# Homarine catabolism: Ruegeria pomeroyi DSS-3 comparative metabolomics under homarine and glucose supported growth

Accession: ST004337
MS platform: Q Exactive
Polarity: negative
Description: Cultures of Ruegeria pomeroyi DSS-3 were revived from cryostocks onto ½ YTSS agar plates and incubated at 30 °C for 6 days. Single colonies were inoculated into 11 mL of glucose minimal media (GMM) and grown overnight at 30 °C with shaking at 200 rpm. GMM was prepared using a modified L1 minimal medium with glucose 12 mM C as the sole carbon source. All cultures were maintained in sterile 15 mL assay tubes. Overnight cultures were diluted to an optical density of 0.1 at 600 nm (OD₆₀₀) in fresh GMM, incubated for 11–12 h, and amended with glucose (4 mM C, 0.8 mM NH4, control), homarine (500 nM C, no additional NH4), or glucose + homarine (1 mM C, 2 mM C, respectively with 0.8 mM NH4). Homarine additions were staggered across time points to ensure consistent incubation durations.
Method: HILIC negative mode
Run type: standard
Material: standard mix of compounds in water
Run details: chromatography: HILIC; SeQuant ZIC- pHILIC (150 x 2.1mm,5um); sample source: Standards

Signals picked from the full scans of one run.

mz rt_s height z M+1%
66.0085 691 2.9e5 - -
332.8840 691 5.5e4 - -
89.0232 691 4.9e4 - -
144.9745 691 4.5e4 - -
162.9591 691 4.3e4 - -
283.6376 691 4.0e4 - -
311.9016 692 1.6e5 - -
239.1399 692 4.6e4 - -
122.9664 692 4.2e4 - -
155.9460 693 3.3e5 1 14
176.9283 693 3.3e4 - -
234.9213 694 1.9e5 - -
235.1211 694 5.7e4 - -
175.9536 694 4.7e4 - -
215.0094 694 4.1e4 - -
61.0167 695 3.1e5 - -
233.9239 695 3.0e5 - -
61.0257 696 5.1e4 - -
116.0342 697 5.4e4 - -
140.9851 697 5.4e4 - -
210.9313 697 5.0e4 - -
172.0069 697 3.8e4 - -
90.9701 698 1.9e5 - -
293.8911 698 1.1e5 - -
134.9720 698 7.6e4 - -
117.0910 700 5.3e4 - -
172.0620 700 3.4e4 - -
154.0113 702 6.9e4 - -
294.8883 703 7.4e4 - -
84.0079 704 1.4e5 - -
289.0298 704 8.1e4 - -
244.0589 705 2.8e5 - -
133.0509 705 2.1e5 - -
74.0235 705 2.0e5 - -
147.0666 705 1.2e5 - -
67.0289 705 6.1e4 - -
239.1397 705 4.6e4 - -
268.0514 706 8.1e4 - -
474.1465 707 2.5e5 1 20
313.9310 707 1.7e5 - -
186.0778 707 1.5e5 - -
269.0439 707 9.6e4 - -
72.0079 707 7.4e4 - -
173.0824 707 6.5e4 - -
182.0580 709 3.0e5 - -
61.0164 709 2.9e5 - -
78.9578 709 2.1e5 - -
387.1144 709 1.0e5 - -
149.0458 709 7.7e4 - -
377.0855 709 7.7e4 - -
202.0728 709 6.7e4 - -
88.0391 710 2.2e5 - -
133.0325 710 7.8e4 - -
383.9728 710 6.7e4 - -
134.0713 711 1.2e5 - -
115.0057 711 6.1e4 - -
401.0751 711 4.8e4 - -
404.1044 712 3.1e5 - -
148.0506 712 2.1e5 - -
133.0397 712 6.1e4 - -
487.1304 713 2.7e5 1 21
118.0399 713 1.9e5 - -
157.0510 713 1.6e5 - -
226.8417 713 7.6e4 - -
116.9514 713 6.4e4 - -
187.0619 713 5.6e4 - -
61.0167 713 3.8e5 - -
363.0910 713 1.6e5 - -
61.0359 713 1.5e5 - -
121.0396 713 9.9e4 - -
177.0774 713 8.1e4 - -
198.0779 713 6.7e4 - -
117.0843 713 5.9e4 - -
116.9942 713 4.5e4 - -
61.0007 714 3.8e5 - -
459.1361 714 2.3e5 - -
123.9009 714 6.1e4 - -
68.0130 715 2.7e5 - -
61.9981 715 1.4e5 - -
305.9953 715 6.7e4 - -
214.0805 716 1.8e5 - -
516.2043 716 1.2e5 - -
61.0142 716 9.9e4 - -
61.0262 716 7.8e4 - -
87.0075 716 7.4e4 - -
152.0456 717 6.6e4 - -
130.0400 718 1.9e5 - -
189.0775 718 1.3e5 - -
138.0186 718 9.6e4 - -
93.0082 718 8.4e4 - -
199.1698 718 7.0e4 - -
156.9956 718 6.5e4 - -
95.9750 718 5.8e4 - -
508.1448 719 9.9e4 - -
188.0105 719 9.5e4 - -
396.9564 719 7.2e4 - -
124.0063 720 3.1e5 - -
100.0109 721 7.5e4 - -
65.0132 722 3.2e5 - -
110.0348 722 2.1e5 - -
